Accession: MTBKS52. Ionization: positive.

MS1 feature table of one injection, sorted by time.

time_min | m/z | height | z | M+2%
11.22 | 159.964 | 8.1e0 | - | -
11.23 | 537.309 | 3.1e1 | - | -
11.23 | 581.297 | 1.3e1 | - | -
11.23 | 100.015 | 8.1e0 | - | -
11.23 | 156.971 | 8.1e0 | - | -
11.23 | 701.390 | 8.1e0 | - | -
11.24 | 112.519 | 2.0e1 | - | -
11.24 | 563.180 | 1.4e1 | - | -
11.24 | 515.329 | 7.4e0 | - | -
11.25 | 337.280 | 4.4e1 | - | -
11.25 | 259.205 | 3.3e1 | - | -
11.25 | 354.274 | 2.3e1 | - | -
11.25 | 169.975 | 1.3e1 | - | -
11.25 | 165.987 | 1.0e1 | - | -
11.26 | 559.180 | 4.9e1 | - | -
11.26 | 139.990 | 3.7e1 | - | -
11.26 | 115.966 | 2.0e1 | - | -
11.26 | 506.263 | 2.1e1 | - | -
11.26 | 243.225 | 1.0e1 | - | -
11.27 | 507.277 | 4.4e1 | - | -
11.27 | 470.240 | 4.3e1 | - | -
11.27 | 229.050 | 1.9e1 | - | -
11.27 | 241.199 | 1.5e1 | - | -
11.28 | 1009.517 | 2.7e1 | - | -
11.28 | 467.137 | 2.1e1 | - | -
11.28 | 211.046 | 9.6e0 | - | -
11.28 | 171.993 | 6.1e0 | - | -
11.29 | 527.249 | 4.8e1 | - | -
11.29 | 128.956 | 3.0e1 | - | -
11.29 | 560.185 | 2.9e1 | - | -
11.30 | 982.563 | 3.4e1 | - | -
11.30 | 581.267 | 1.4e1 | - | -
11.30 | 145.962 | 9.8e0 | - | -
11.30 | 363.135 | 9.1e0 | - | -
11.31 | 489.253 | 4.3e1 | - | -
11.31 | 471.261 | 2.2e1 | - | -
11.31 | 637.217 | 2.0e1 | - | -
11.31 | 141.962 | 4.8e1 | - | -
11.31 | 139.987 | 3.4e1 | - | -
11.31 | 984.557 | 2.2e1 | - | -
11.31 | 113.013 | 1.7e1 | - | -
11.31 | 620.283 | 1.1e1 | - | -
11.32 | 497.315 | 2.4e1 | - | -
11.32 | 261.230 | 2.3e1 | - | -
11.32 | 534.217 | 1.5e1 | - | -
11.33 | 410.204 | 2.3e1 | - | -
11.34 | 186.968 | 3.8e1 | - | -
11.34 | 259.210 | 2.7e1 | - | -
11.34 | 101.073 | 9.1e0 | - | -
11.35 | 336.268 | 4.4e1 | - | -
11.35 | 542.328 | 2.8e1 | - | -
11.36 | 619.266 | 2.8e1 | - | -
11.36 | 460.280 | 2.4e1 | - | -
11.36 | 115.962 | 1.9e1 | - | -
11.36 | 471.249 | 1.9e1 | - | -
11.36 | 567.216 | 1.0e1 | - | -
11.36 | 545.214 | 6.9e0 | - | -
11.36 | 289.137 | 6.9e0 | - | -
11.37 | 412.221 | 2.9e1 | - | -
11.37 | 128.958 | 2.7e1 | - | -
11.37 | 636.216 | 1.7e1 | - | -
11.37 | 482.321 | 1.6e1 | - | -
11.37 | 1024.622 | 1.4e1 | - | -
11.37 | 635.205 | 4.6e1 | - | -
11.37 | 620.290 | 1.4e1 | - | -
11.37 | 543.326 | 1.1e1 | - | -
11.38 | 542.313 | 3.3e1 | - | -
11.38 | 241.894 | 2.7e1 | - | -
11.38 | 288.636 | 2.2e1 | - | -
11.38 | 541.769 | 1.5e1 | - | -
11.38 | 522.123 | 1.4e1 | - | -
11.38 | 169.984 | 1.4e1 | - | -
11.38 | 554.202 | 6.1e0 | - | -
11.39 | 412.215 | 4.6e1 | - | -
11.39 | 632.210 | 4.4e1 | - | -
11.39 | 524.807 | 8.8e0 | - | -
11.40 | 983.554 | 1.1e1 | - | -
11.40 | 494.338 | 1.0e1 | - | -
11.40 | 100.012 | 9.1e0 | - | -
11.41 | 507.279 | 4.8e1 | - | -
11.41 | 633.208 | 4.4e1 | - | -
11.41 | 111.522 | 2.7e1 | - | -
11.42 | 637.200 | 2.4e1 | - | -
11.42 | 473.147 | 1.0e1 | - | -
11.42 | 982.540 | 2.2e1 | - | -
11.42 | 1026.619 | 1.1e1 | - | -
11.42 | 263.229 | 8.1e0 | - | -
11.42 | 223.997 | 8.1e0 | - | -
11.43 | 287.633 | 3.1e1 | - | -
11.43 | 241.887 | 1.6e1 | - | -
11.43 | 1011.501 | 1.3e1 | - | -
11.43 | 229.057 | 1.2e1 | - | -
11.43 | 578.233 | 1.0e1 | - | -
11.44 | 184.987 | 2.5e1 | - | -
11.45 | 497.322 | 3.7e1 | - | -
11.46 | 470.249 | 3.5e1 | - | -
11.47 | 505.257 | 3.8e1 | - | -
11.47 | 619.270 | 3.3e1 | - | -
11.47 | 412.216 | 2.9e1 | - | -
11.47 | 634.193 | 2.0e1 | - | -
